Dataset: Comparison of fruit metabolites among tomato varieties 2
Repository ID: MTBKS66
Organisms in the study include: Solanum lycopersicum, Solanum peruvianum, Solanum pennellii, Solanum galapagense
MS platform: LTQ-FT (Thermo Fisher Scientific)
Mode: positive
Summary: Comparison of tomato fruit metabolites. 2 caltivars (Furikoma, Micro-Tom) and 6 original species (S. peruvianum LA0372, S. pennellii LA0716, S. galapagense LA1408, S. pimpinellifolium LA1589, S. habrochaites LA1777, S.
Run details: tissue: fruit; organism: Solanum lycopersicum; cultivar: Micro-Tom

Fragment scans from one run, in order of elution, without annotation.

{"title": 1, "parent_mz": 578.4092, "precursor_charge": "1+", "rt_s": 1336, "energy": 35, "peaks": [[255.2792, 13], [560.4277, 100], [561.4900, 6]]}

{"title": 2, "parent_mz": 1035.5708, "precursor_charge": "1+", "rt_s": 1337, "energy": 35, "peaks": [[416.3359, 4], [579.5472, 4], [903.4862, 5], [1017.5161, 100], [1018.5900, 3]]}

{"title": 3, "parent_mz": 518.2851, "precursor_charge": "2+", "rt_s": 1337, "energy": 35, "peaks": [[275.2428, 19], [358.6016, 38], [371.1946, 95], [389.1728, 47], [399.0897, 18], [412.5167, 35], [413.3307, 24], [427.7789, 23], [436.7224, 100], [444.4494, 43], [453.0294, 36], [463.6833, 40], [500.4870, 76], [504.4438, 18], [537.3948, 28], [567.3381, 22], [620.7109, 34], [902.9229, 35]]}

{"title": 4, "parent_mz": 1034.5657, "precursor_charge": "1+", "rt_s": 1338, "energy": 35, "peaks": [[398.4868, 4], [416.4362, 7], [578.4656, 4], [902.4390, 5], [1016.5015, 100], [1017.5021, 3]]}

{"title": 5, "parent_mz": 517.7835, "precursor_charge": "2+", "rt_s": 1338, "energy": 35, "peaks": [[273.3247, 24], [277.3388, 47], [311.1591, 28], [355.0029, 25], [356.3311, 44], [371.1669, 72], [395.2245, 27], [396.5516, 42], [440.8397, 25], [441.5371, 37], [448.2896, 39], [459.1248, 54], [463.8078, 65], [473.3633, 48], [482.0320, 29], [499.1208, 79], [500.2390, 100], [567.1321, 24]]}

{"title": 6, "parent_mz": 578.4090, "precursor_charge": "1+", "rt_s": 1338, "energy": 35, "peaks": [[255.2286, 15], [560.4006, 100], [561.4656, 5]]}

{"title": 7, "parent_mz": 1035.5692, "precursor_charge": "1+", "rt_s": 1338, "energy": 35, "peaks": [[416.4955, 4], [417.4653, 4], [579.4413, 3], [903.5511, 5], [1017.5048, 100]]}

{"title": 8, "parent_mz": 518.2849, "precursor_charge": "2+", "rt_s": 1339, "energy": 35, "peaks": [[178.8161, 15], [308.1193, 55], [310.2222, 18], [371.2562, 77], [383.2280, 23], [430.2515, 22], [436.6207, 18], [440.8268, 28], [443.1649, 15], [452.1065, 19], [459.0524, 73], [473.3318, 14], [495.8292, 42], [500.0155, 100], [501.2225, 20], [509.4127, 55], [687.5967, 19], [702.4357, 15]]}

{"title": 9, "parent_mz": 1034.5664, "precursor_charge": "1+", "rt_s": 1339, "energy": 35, "peaks": [[398.4760, 4], [416.4510, 6], [578.3793, 6], [902.5765, 6], [1016.5422, 100]]}

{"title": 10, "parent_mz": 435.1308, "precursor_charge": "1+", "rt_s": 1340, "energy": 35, "peaks": [[273.1183, 100]]}

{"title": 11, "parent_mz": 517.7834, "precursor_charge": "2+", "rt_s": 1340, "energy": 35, "peaks": [[323.2249, 11], [337.2577, 10], [355.0427, 10], [371.1663, 13], [376.2856, 11], [388.1849, 15], [435.1207, 15], [436.3683, 21], [440.9977, 22], [448.1515, 10], [459.0193, 86], [481.0600, 14], [490.7999, 12], [495.3005, 10], [499.3022, 100], [500.2465, 44], [501.2729, 11], [508.4753, 10]]}

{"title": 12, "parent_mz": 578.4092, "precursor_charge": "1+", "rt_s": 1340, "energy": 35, "peaks": [[255.1868, 14], [560.3989, 100], [561.4374, 5]]}

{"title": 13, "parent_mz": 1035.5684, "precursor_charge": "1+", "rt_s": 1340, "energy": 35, "peaks": [[416.3777, 4], [417.3982, 3], [579.4449, 4], [903.5575, 5], [1017.5027, 100]]}

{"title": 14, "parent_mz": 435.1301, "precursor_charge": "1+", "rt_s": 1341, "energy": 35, "peaks": [[273.0594, 100]]}

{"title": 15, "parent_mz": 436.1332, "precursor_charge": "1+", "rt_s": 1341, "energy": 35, "peaks": [[273.0896, 41], [274.1982, 100]]}

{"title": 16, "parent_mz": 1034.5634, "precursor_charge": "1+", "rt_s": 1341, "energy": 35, "peaks": [[398.3532, 5], [416.4731, 8], [578.4534, 6], [902.5675, 5], [1016.4712, 100]]}

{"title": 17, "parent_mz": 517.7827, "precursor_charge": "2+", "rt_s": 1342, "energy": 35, "peaks": [[179.1196, 5], [273.2454, 5], [308.3095, 8], [309.2762, 5], [333.1287, 9], [371.1194, 12], [388.0324, 6], [411.1890, 9], [434.4782, 6], [436.7743, 12], [449.9351, 6], [456.4759, 5], [459.0407, 62], [462.6855, 7], [499.0879, 100], [500.0547, 21], [501.1550, 5], [508.0794, 5]]}

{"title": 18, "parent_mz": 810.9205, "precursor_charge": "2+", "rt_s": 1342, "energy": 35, "peaks": [[308.1392, 3], [665.9733, 12], [679.7944, 27], [680.5084, 27], [722.2863, 7], [723.0869, 8], [727.5916, 5], [736.5480, 100], [737.4929, 11], [787.8106, 12], [788.7197, 9], [793.1312, 6], [994.4444, 4], [1065.4238, 7], [1164.4561, 17], [1165.5566, 10], [1221.4983, 6], [1222.5063, 5]]}

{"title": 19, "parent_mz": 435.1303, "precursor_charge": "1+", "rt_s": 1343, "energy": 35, "peaks": [[273.0833, 100]]}

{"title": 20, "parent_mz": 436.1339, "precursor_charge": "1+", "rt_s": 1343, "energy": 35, "peaks": [[273.1800, 42], [274.1351, 100]]}

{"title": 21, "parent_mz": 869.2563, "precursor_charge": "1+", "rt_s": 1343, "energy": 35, "peaks": [[474.4113, 12], [603.0535, 19], [605.1561, 11], [621.5529, 11], [642.1466, 15], [675.3434, 11], [678.4327, 19], [706.7141, 100], [707.6331, 61], [722.6334, 18], [723.5471, 26], [737.2134, 10], [738.4301, 12], [794.4383, 14], [824.7902, 27], [825.5499, 12], [850.5798, 16], [851.3785, 52]]}

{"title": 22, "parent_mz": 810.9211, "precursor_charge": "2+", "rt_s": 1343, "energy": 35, "peaks": [[666.0421, 25], [679.8179, 52], [680.4579, 41], [722.2899, 10], [723.1738, 10], [727.5917, 7], [736.2522, 100], [736.9638, 84], [787.7949, 15], [788.4854, 14], [793.3201, 8], [994.3901, 6], [1065.4374, 12], [1066.4478, 5], [1164.4373, 26], [1165.5001, 18], [1221.4995, 14], [1222.5886, 8]]}

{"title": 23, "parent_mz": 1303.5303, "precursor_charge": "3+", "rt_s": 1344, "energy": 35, "peaks": [[1125.5143, 13], [1128.9290, 19], [1135.1665, 18], [1161.8519, 12], [1164.5796, 10], [1167.5554, 27], [1168.5431, 13], [1173.4622, 28], [1174.0703, 100], [1210.0596, 12], [1249.0166, 12], [1252.6799, 11], [1255.2651, 24], [1258.7064, 16], [1264.2306, 14], [1265.1200, 19], [1270.3289, 9], [1283.5203, 12]]}

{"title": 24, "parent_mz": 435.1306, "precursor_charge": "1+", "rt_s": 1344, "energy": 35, "peaks": [[273.0462, 100]]}

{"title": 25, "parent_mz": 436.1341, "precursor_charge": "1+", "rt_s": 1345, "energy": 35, "peaks": [[273.0968, 44], [274.1207, 100]]}

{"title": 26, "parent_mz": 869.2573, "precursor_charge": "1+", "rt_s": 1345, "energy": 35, "peaks": [[381.4078, 6], [398.3391, 27], [399.4736, 14], [545.3918, 5], [560.3691, 3], [706.5304, 85], [707.5629, 50], [708.5551, 4], [722.4062, 100], [723.3837, 26], [738.5352, 3], [748.4903, 3], [815.2268, 4], [837.3715, 4], [857.4024, 10]]}

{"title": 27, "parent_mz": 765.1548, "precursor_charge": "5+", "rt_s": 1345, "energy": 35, "peaks": [[736.9980, 9], [742.5815, 6], [895.2256, 14], [899.4001, 24], [902.9965, 13], [916.4803, 12], [918.9775, 10], [920.7502, 16], [923.4405, 39], [927.8630, 100], [928.8167, 5], [930.9277, 13], [1159.6292, 9], [1161.5228, 4], [1165.1477, 14], [1165.8568, 6], [1198.8220, 7], [1202.5864, 9]]}

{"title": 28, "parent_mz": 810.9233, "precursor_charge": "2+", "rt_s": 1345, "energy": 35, "peaks": [[308.2393, 5], [666.1436, 20], [679.8217, 54], [680.4426, 49], [722.5816, 26], [727.9129, 11], [736.3285, 100], [737.0220, 71], [788.0360, 27], [788.8963, 6], [793.1896, 16], [793.9453, 6], [1065.4043, 16], [1066.5038, 8], [1164.4714, 32], [1165.5314, 14], [1221.5273, 12], [1222.6287, 8]]}

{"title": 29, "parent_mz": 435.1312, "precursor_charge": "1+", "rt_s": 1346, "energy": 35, "peaks": [[273.0830, 100]]}

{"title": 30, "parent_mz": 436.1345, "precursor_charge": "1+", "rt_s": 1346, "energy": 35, "peaks": [[273.1707, 43], [274.1068, 100], [418.1197, 4]]}

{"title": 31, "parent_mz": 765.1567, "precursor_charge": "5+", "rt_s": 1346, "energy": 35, "peaks": [[737.0500, 9], [742.5226, 7], [895.1597, 12], [899.6370, 24], [902.8752, 12], [916.3386, 8], [918.8970, 9], [920.7585, 13], [923.5352, 44], [927.9693, 100], [930.7065, 13], [1161.5369, 5], [1165.1006, 16], [1165.8457, 7], [1187.6626, 6], [1192.9773, 5], [1198.9880, 16], [1202.2854, 9]]}

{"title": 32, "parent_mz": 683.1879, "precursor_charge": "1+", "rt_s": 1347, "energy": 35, "peaks": [[273.1022, 19], [297.0519, 13], [315.0937, 24], [339.0841, 12], [381.0844, 24], [383.1384, 5], [485.0145, 22], [502.5205, 8], [503.1460, 100], [520.9169, 96], [664.3217, 3], [665.0121, 23]]}

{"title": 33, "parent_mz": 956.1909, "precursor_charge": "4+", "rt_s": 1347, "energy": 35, "peaks": [[916.4286, 3], [919.0832, 6], [920.8831, 8], [923.2679, 16], [927.7350, 39], [1159.6926, 4], [1161.0938, 5], [1165.2915, 5], [1189.7285, 3], [1193.4817, 6], [1198.9509, 23], [1203.8510, 7], [1225.0457, 6], [1227.3378, 4], [1230.7600, 11], [1231.4822, 5], [1236.7338, 100], [1240.2222, 3]]}

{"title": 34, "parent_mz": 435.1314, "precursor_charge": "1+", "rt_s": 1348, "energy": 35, "peaks": [[273.0926, 100]]}

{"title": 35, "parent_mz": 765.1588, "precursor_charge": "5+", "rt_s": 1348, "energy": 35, "peaks": [[738.8349, 8], [742.4886, 12], [892.3008, 5], [895.1401, 13], [899.5054, 27], [903.1325, 24], [916.3214, 13], [919.1411, 13], [920.5172, 10], [923.1575, 23], [923.7918, 31], [927.2618, 14], [928.0605, 100], [930.8392, 17], [1165.3458, 16], [1193.2871, 8], [1199.0419, 13], [1202.7324, 10]]}

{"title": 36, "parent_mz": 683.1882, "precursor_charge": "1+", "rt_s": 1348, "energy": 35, "peaks": [[273.1515, 21], [297.0719, 13], [315.1119, 25], [339.1310, 15], [365.1076, 3], [381.1420, 18], [383.0780, 4], [467.0729, 8], [485.0627, 20], [503.0671, 100], [520.9151, 93], [646.9072, 5], [665.0159, 26]]}

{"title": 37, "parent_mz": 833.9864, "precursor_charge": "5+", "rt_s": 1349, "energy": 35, "peaks": [[805.5754, 7], [807.8483, 8], [811.2905, 11], [981.2543, 5], [985.5161, 15], [988.8735, 6], [1000.8318, 4], [1002.2259, 3], [1005.0686, 9], [1006.2834, 4], [1009.2034, 22], [1009.9500, 11], [1013.8892, 100], [1016.6545, 6], [1302.7714, 6]]}

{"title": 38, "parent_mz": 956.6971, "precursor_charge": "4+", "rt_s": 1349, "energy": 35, "peaks": [[899.7817, 5], [918.6429, 5], [919.3738, 8], [920.4752, 4], [921.1021, 6], [923.2843, 17], [923.9695, 6], [927.7975, 37], [1165.4813, 4], [1192.7915, 6], [1198.3525, 6], [1199.0398, 28], [1203.4916, 10], [1224.9410, 4], [1230.6494, 19], [1231.3875, 7], [1235.9949, 14], [1236.8247, 100]]}

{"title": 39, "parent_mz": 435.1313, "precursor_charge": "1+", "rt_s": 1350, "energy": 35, "peaks": [[273.0608, 100]]}

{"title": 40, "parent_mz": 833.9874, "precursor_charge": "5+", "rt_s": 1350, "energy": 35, "peaks": [[804.2335, 4], [805.5852, 4], [807.7896, 9], [811.2123, 8], [977.0024, 5], [981.1987, 9], [984.9988, 5], [985.6567, 18], [988.6732, 4], [989.3099, 7], [1002.1824, 3], [1005.1033, 6], [1006.5571, 5], [1008.9561, 4], [1009.5673, 24], [1013.8388, 100], [1016.6215, 6], [1302.4141, 6]]}

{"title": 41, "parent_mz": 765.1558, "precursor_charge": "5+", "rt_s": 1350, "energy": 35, "peaks": [[738.9332, 8], [890.6873, 7], [894.7084, 8], [895.6774, 8], [899.5505, 32], [902.9461, 19], [919.0501, 10], [920.9280, 18], [923.2671, 37], [923.9565, 29], [927.4688, 40], [928.1163, 100], [931.0015, 16], [1164.9908, 12], [1165.7782, 17], [1193.5245, 10], [1198.9961, 15], [1202.0657, 8]]}

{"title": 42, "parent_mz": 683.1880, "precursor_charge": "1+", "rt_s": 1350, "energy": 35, "peaks": [[271.1681, 7], [272.0582, 4], [273.1927, 21], [296.7104, 3], [297.3162, 6], [315.2111, 32], [338.9937, 7], [381.1497, 15], [383.0206, 4], [485.0123, 19], [503.1172, 100], [519.0190, 3], [520.3921, 29], [520.9958, 78], [601.8895, 4], [646.8862, 3], [664.4470, 12], [665.1710, 26]]}

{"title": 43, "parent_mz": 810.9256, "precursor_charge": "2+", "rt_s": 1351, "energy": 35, "peaks": [[666.1269, 18], [680.0563, 76], [680.9742, 5], [722.6221, 23], [723.4180, 5], [727.7249, 9], [736.3523, 100], [736.9754, 62], [788.0387, 30], [793.0533, 10], [793.9617, 6], [994.4023, 6], [1065.3989, 13], [1066.4122, 5], [1164.5059, 22], [1165.4663, 13], [1221.4983, 8], [1222.4661, 9]]}

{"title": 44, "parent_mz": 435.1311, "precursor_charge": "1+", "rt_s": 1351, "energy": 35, "peaks": [[273.0930, 100]]}

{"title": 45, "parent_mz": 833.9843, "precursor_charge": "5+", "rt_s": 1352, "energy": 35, "peaks": [[802.2914, 6], [805.8059, 8], [807.9193, 8], [811.3283, 15], [977.3049, 6], [981.1311, 6], [985.1135, 6], [985.7886, 12], [989.4676, 8], [1004.9875, 6], [1005.6912, 10], [1006.7922, 6], [1009.4057, 21], [1010.0384, 5], [1013.3652, 16], [1014.0618, 100], [1016.7832, 6], [1302.7445, 8]]}

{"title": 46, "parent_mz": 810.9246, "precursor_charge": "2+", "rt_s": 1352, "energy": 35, "peaks": [[665.9973, 26], [680.0585, 87], [680.8843, 10], [722.5496, 20], [728.1086, 8], [736.2957, 100], [736.9409, 93], [788.1606, 29], [792.8188, 8], [793.5255, 18], [994.4878, 8], [1065.4487, 16], [1066.4362, 5], [1164.5193, 29], [1165.4919, 18], [1166.5901, 4], [1221.4979, 12], [1222.4886, 7]]}

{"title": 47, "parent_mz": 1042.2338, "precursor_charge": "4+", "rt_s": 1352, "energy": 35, "peaks": [[1000.9536, 9], [1005.2065, 11], [1006.9546, 10], [1009.5146, 44], [1013.8323, 100], [1022.5547, 7], [1264.2786, 8], [1302.6100, 29], [1303.3752, 7], [1307.8771, 9], [1313.8326, 37], [1318.5125, 7], [1340.6165, 14], [1341.4133, 18], [1345.2739, 11], [1345.9440, 19], [1351.3533, 71], [1352.0312, 19]]}

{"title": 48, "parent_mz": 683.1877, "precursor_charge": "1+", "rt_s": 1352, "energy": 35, "peaks": [[271.0372, 19], [273.2231, 31], [297.2888, 13], [315.1638, 23], [369.9301, 7], [381.3648, 8], [383.1093, 15], [417.1857, 8], [434.1674, 7], [484.9367, 18], [503.0089, 61], [520.4026, 77], [521.1274, 100], [522.1948, 6], [575.9682, 12], [639.2620, 15], [646.9266, 9], [665.1042, 40]]}

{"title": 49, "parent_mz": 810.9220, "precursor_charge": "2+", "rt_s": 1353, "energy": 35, "peaks": [[666.0256, 14], [680.0516, 50], [680.9020, 7], [722.6332, 12], [727.6816, 6], [736.5794, 100], [737.4315, 12], [787.8361, 10], [788.5963, 13], [793.2720, 8], [994.4702, 4], [1065.4066, 8], [1164.4966, 16], [1165.4531, 8], [1221.5706, 7], [1222.5522, 4]]}

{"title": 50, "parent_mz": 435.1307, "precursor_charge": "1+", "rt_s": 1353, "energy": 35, "peaks": [[273.1125, 100]]}

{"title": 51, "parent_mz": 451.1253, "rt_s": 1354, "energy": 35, "peaks": [[289.1637, 100]]}

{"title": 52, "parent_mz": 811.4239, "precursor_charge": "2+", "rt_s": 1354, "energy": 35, "peaks": [[666.2083, 12], [666.9783, 7], [680.3846, 81], [681.3989, 8], [722.7616, 11], [723.6530, 6], [736.3017, 11], [736.9073, 100], [737.5401, 31], [788.4997, 24], [793.7909, 13], [1065.4860, 6], [1066.4984, 8], [1164.4417, 10], [1165.5415, 21], [1166.5010, 7], [1221.7476, 6], [1222.6342, 7]]}

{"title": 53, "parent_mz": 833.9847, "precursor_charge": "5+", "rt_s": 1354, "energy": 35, "peaks": [[752.4477, 4], [802.5602, 9], [804.1694, 4], [805.6425, 6], [807.7540, 9], [811.1652, 4], [977.6365, 3], [981.2938, 5], [985.5405, 18], [989.0616, 9], [1004.6204, 4], [1005.3333, 7], [1006.2703, 4], [1009.4524, 20], [1013.8912, 100], [1016.8157, 6], [1302.6322, 8]]}

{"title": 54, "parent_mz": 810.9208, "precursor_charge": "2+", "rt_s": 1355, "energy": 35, "peaks": [[665.9943, 12], [679.8039, 30], [680.4357, 24], [722.3028, 6], [723.1480, 7], [727.6502, 5], [736.5177, 100], [737.4070, 12], [788.0309, 19], [793.1429, 8], [793.9228, 5], [994.5315, 4], [1065.4584, 7], [1164.5432, 17], [1165.5367, 10], [1221.5110, 7]]}

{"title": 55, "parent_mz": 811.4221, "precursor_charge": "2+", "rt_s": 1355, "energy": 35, "peaks": [[666.2634, 12], [680.2631, 51], [681.0130, 17], [722.7850, 14], [723.4872, 5], [728.4039, 7], [736.4158, 27], [737.0256, 100], [737.9958, 6], [788.3875, 20], [789.1331, 8], [793.5460, 9], [1065.4100, 7], [1066.4026, 9], [1164.5713, 10], [1165.5287, 19], [1166.5544, 6], [1222.4952, 10]]}

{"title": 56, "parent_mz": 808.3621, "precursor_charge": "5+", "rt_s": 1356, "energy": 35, "peaks": [[759.6148, 3], [780.0629, 7], [782.0499, 13], [785.5777, 12], [928.0280, 4], [944.8301, 4], [948.9420, 7], [952.5105, 3], [953.6103, 18], [956.4192, 4], [957.1500, 10], [970.5567, 5], [973.1821, 7], [974.9090, 9], [977.4222, 38], [981.8168, 100], [984.3436, 3], [1237.3822, 5]]}

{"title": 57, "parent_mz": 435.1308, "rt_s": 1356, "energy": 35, "peaks": [[273.0895, 100], [355.3825, 4], [373.4150, 4], [417.1254, 9], [425.6955, 4]]}

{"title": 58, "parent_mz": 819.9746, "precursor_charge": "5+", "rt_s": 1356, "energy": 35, "peaks": [[681.1929, 5], [787.5746, 15], [789.5854, 6], [790.2918, 5], [793.3585, 17], [796.9767, 18], [953.3973, 8], [958.2817, 6], [963.4570, 10], [967.6221, 14], [977.9583, 7], [982.2151, 72], [984.3358, 7], [987.0797, 25], [991.4606, 73], [995.9304, 100], [1237.3298, 5], [1270.6885, 7]]}

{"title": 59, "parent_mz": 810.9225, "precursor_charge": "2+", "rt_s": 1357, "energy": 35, "peaks": [[666.0170, 12], [680.0400, 48], [680.8773, 4], [722.6294, 15], [727.6176, 4], [736.5562, 100], [737.4676, 8], [788.0513, 17], [793.2308, 5], [794.1213, 4], [994.3843, 4], [1065.4368, 7], [1066.4871, 3], [1164.5441, 17], [1165.5822, 12], [1221.5068, 5], [1222.5741, 3]]}

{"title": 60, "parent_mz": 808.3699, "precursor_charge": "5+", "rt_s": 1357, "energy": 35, "peaks": [[780.1630, 11], [782.2921, 18], [785.5328, 10], [786.1600, 6], [925.4949, 7], [949.1255, 14], [953.1381, 9], [953.7451, 22], [957.0263, 17], [970.3530, 6], [973.5309, 11], [974.7587, 10], [976.8252, 7], [977.5872, 42], [981.4350, 60], [982.0876, 100], [984.9503, 16], [1231.1005, 7]]}

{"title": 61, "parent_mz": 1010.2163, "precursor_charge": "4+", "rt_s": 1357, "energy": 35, "peaks": [[944.1759, 8], [948.9487, 15], [973.2908, 14], [974.5432, 7], [975.2629, 8], [977.5364, 32], [981.8693, 80], [1221.1206, 8], [1264.5051, 10], [1265.1398, 12], [1265.8223, 8], [1270.7762, 23], [1271.6564, 9], [1275.5306, 11], [1302.5146, 10], [1303.2081, 17], [1308.2755, 48], [1308.9132, 100]]}

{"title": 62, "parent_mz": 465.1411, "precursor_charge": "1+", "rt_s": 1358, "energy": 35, "peaks": [[303.1218, 100]]}

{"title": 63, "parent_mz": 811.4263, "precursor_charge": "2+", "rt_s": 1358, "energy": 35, "peaks": [[666.5081, 15], [680.2689, 44], [680.9764, 13], [722.9309, 13], [728.6002, 3], [736.9239, 100], [737.8990, 5], [788.2767, 12], [788.9733, 9], [793.5362, 8], [1065.4788, 4], [1066.4753, 7], [1164.4755, 8], [1165.4550, 17], [1166.4479, 5], [1222.5076, 7]]}

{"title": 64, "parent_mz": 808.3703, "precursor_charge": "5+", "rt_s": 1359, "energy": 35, "peaks": [[778.7613, 3], [779.9399, 7], [782.1734, 11], [785.9709, 6], [948.6711, 7], [949.4272, 5], [953.4614, 26], [957.0332, 14], [972.9595, 9], [974.8530, 6], [976.8642, 5], [977.4792, 27], [981.7990, 100], [982.7654, 6], [984.4216, 5], [1237.0555, 6], [1264.6246, 5], [1270.3640, 3]]}

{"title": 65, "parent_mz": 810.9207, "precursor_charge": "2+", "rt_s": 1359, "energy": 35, "peaks": [[666.1644, 25], [680.0220, 93], [680.9802, 11], [722.6316, 24], [727.6105, 8], [736.2878, 100], [736.9451, 82], [788.0327, 30], [792.7907, 7], [793.5977, 13], [801.6650, 7], [994.4405, 5], [1065.4045, 12], [1066.5303, 9], [1164.4766, 29], [1165.4888, 18], [1221.5349, 11], [1222.4871, 7]]}

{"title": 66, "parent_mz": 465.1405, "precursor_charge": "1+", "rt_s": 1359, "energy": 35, "peaks": [[303.1358, 100]]}

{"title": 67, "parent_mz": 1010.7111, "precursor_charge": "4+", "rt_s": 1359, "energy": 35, "peaks": [[949.5929, 6], [973.3334, 8], [974.7682, 13], [977.5354, 41], [981.8439, 76], [1233.1960, 9], [1237.1582, 15], [1264.6272, 16], [1265.4729, 14], [1269.5352, 6], [1270.8112, 39], [1271.4838, 18], [1275.6350, 15], [1297.2614, 6], [1298.8832, 6], [1302.8997, 46], [1308.5941, 100], [1309.2002, 35]]}

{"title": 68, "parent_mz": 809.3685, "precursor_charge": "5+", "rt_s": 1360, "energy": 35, "peaks": [[780.1293, 9], [782.2972, 17], [785.7744, 15], [944.6782, 5], [949.4482, 6], [953.2195, 5], [953.9982, 28], [957.1706, 14], [973.1235, 14], [975.1599, 7], [977.4407, 30], [978.1096, 19], [981.8720, 100], [982.5730, 39], [984.9221, 7], [985.7590, 6], [1237.1945, 6], [1238.0300, 6]]}

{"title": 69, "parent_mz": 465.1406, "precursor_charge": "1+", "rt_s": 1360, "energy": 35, "peaks": [[303.1635, 100]]}

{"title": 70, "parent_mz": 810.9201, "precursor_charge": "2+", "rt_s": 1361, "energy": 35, "peaks": [[665.8399, 15], [666.4573, 8], [679.8146, 48], [680.4714, 51], [722.6037, 18], [727.6783, 10], [736.3087, 100], [736.9705, 85], [788.0228, 24], [793.1810, 13], [793.9436, 6], [801.5434, 6], [994.4308, 5], [1065.4263, 14], [1066.4583, 10], [1164.4951, 33], [1165.5076, 16], [1221.4810, 11]]}

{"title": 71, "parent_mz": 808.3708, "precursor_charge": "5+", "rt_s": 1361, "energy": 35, "peaks": [[780.1284, 7], [782.1135, 9], [785.7480, 16], [928.3327, 6], [944.6951, 7], [949.0880, 11], [952.8970, 9], [953.6552, 21], [956.6619, 11], [957.4374, 4], [973.1534, 8], [975.0506, 7], [976.9631, 10], [977.5987, 23], [981.8301, 100], [984.3044, 4], [1230.8041, 4], [1237.2698, 7]]}

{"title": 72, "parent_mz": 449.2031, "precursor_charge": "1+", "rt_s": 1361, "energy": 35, "peaks": [[195.0785, 27], [196.1380, 36], [222.1501, 13], [235.0773, 17], [277.2771, 20], [287.1322, 100], [321.6581, 23], [328.2006, 31], [376.2335, 27], [388.4245, 13], [399.6765, 35], [400.3196, 24], [404.4929, 22], [412.7168, 14], [414.4063, 12], [423.9318, 18], [431.1478, 95], [439.7676, 17]]}

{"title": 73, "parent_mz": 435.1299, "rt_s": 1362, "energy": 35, "peaks": [[155.0919, 7], [156.1517, 4], [172.9749, 5], [255.2845, 7], [273.1620, 100], [277.1617, 9], [278.2177, 8], [297.0113, 6], [315.2324, 10], [317.2778, 5], [339.0218, 5], [355.8042, 4], [363.2553, 5], [374.7982, 5], [399.2177, 7], [417.1448, 30], [418.0951, 11], [425.7799, 7]]}

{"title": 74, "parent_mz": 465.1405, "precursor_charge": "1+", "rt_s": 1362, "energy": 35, "peaks": [[303.1129, 100]]}
